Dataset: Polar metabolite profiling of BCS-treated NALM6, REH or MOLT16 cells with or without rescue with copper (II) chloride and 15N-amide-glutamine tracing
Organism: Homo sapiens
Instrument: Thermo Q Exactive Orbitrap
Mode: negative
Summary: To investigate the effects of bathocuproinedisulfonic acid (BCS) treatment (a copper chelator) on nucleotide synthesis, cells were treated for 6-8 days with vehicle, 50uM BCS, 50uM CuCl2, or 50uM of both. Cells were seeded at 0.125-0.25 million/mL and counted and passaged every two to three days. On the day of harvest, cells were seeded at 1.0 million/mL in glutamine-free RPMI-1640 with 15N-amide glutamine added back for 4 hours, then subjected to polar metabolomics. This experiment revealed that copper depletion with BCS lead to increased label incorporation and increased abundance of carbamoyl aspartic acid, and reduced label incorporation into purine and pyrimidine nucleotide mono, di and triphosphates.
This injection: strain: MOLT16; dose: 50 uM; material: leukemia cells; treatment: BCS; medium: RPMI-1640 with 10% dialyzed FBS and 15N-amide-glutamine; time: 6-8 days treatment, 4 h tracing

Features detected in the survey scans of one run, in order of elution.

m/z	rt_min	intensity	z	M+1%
279.074	8.29	1.8e5	-	-
535.054	8.29	1.4e5	-	-
352.056	8.31	2.7e5	-	-
71.014	8.32	1.6e6	-	-
299.062	8.32	1.5e6	-	-
329.073	8.32	1.1e6	1	14
106.997	8.32	5.8e5	-	-
273.073	8.32	5.7e5	-	-
396.971	8.32	5.2e5	-	-
322.994	8.32	4.3e5	-	-
459.045	8.32	4.0e5	1	12
449.075	8.32	3.8e5	-	-
356.110	8.32	3.4e5	-	-
343.034	8.32	3.1e5	-	-
351.055	8.32	3.0e5	-	-
103.032	8.32	2.8e5	-	-
340.078	8.32	2.7e5	-	-
295.013	8.32	2.5e5	-	-
144.032	8.32	2.5e5	-	-
329.063	8.32	2.2e5	-	-
450.090	8.32	2.2e5	-	-
116.037	8.32	2.1e5	-	-
272.042	8.32	1.8e5	-	-
325.024	8.32	1.7e5	-	-
266.999	8.32	1.5e5	-	-
634.990	8.32	1.5e5	-	-
487.041	8.33	4.2e5	-	-
313.024	8.34	1.8e6	1	6
118.053	8.34	1.6e6	-	-
354.068	8.34	6.2e5	-	-
293.050	8.34	5.1e5	-	-
105.009	8.34	5.0e5	-	-
174.014	8.34	4.1e5	-	-
391.001	8.34	3.4e5	-	-
155.002	8.34	3.4e5	-	-
95.980	8.34	3.3e5	-	-
508.034	8.34	2.6e5	-	-
215.068	8.34	2.6e5	-	-
307.190	8.34	2.4e5	-	-
530.017	8.34	1.8e5	-	-
589.076	8.34	1.7e5	-	-
233.031	8.34	1.7e5	-	-
342.980	8.34	1.6e5	-	-
405.085	8.34	1.5e5	-	-
307.077	8.36	1.5e5	-	-
321.046	8.36	1.2e6	-	-
134.989	8.36	1.1e6	-	-
271.068	8.36	8.2e5	-	-
135.024	8.36	7.4e5	-	-
135.040	8.36	4.9e5	-	-
326.073	8.36	3.9e5	-	-
264.062	8.36	2.6e5	-	-
337.089	8.36	1.9e5	-	-
139.025	8.36	1.8e5	-	-
375.058	8.36	1.5e5	-	-
99.009	8.39	1.2e6	-	-
664.119	8.39	5.5e5	1	24
217.049	8.39	4.3e5	-	-
189.042	8.39	3.7e5	-	-
185.970	8.39	3.1e5	-	-
239.004	8.39	2.5e5	-	-
113.026	8.39	2.1e5	-	-
185.113	8.39	2.0e5	-	-
339.057	8.39	1.5e5	-	-
144.008	8.41	1.0e6	-	-
357.058	8.41	9.3e5	1	16
160.993	8.41	8.2e5	-	-
343.052	8.41	2.8e5	-	-
143.109	8.41	2.1e5	-	-
367.999	8.41	1.6e5	-	-
394.944	8.41	1.4e5	-	-
539.102	8.41	1.4e5	-	-
174.042	8.44	2.3e6	-	-
156.031	8.44	3.6e5	-	-
135.058	8.44	2.8e5	-	-
228.001	8.44	2.5e5	-	-
165.068	8.44	2.5e5	-	-
126.021	8.44	2.0e5	-	-
285.073	8.44	1.5e5	-	-
122.026	8.44	1.4e5	-	-
311.062	8.46	5.7e5	-	-
318.064	8.46	4.3e5	1	11
461.106	8.46	3.3e5	-	-
276.073	8.46	2.9e5	-	-
341.975	8.46	2.9e5	-	-
318.052	8.46	2.7e5	-	-
331.029	8.46	2.6e5	-	-
159.031	8.46	2.5e5	-	-
72.993	8.46	2.3e5	-	-
259.058	8.46	2.2e5	-	-
572.082	8.46	2.1e5	-	-
511.132	8.46	2.0e5	-	-
382.053	8.46	1.7e5	-	-
321.028	8.46	1.7e5	-	-
317.071	8.46	1.6e5	-	-
229.036	8.46	1.6e5	-	-
366.068	8.46	1.6e5	-	-
357.032	8.46	1.6e5	-	-
495.081	8.46	1.5e5	-	-
427.053	8.46	1.5e5	-	-
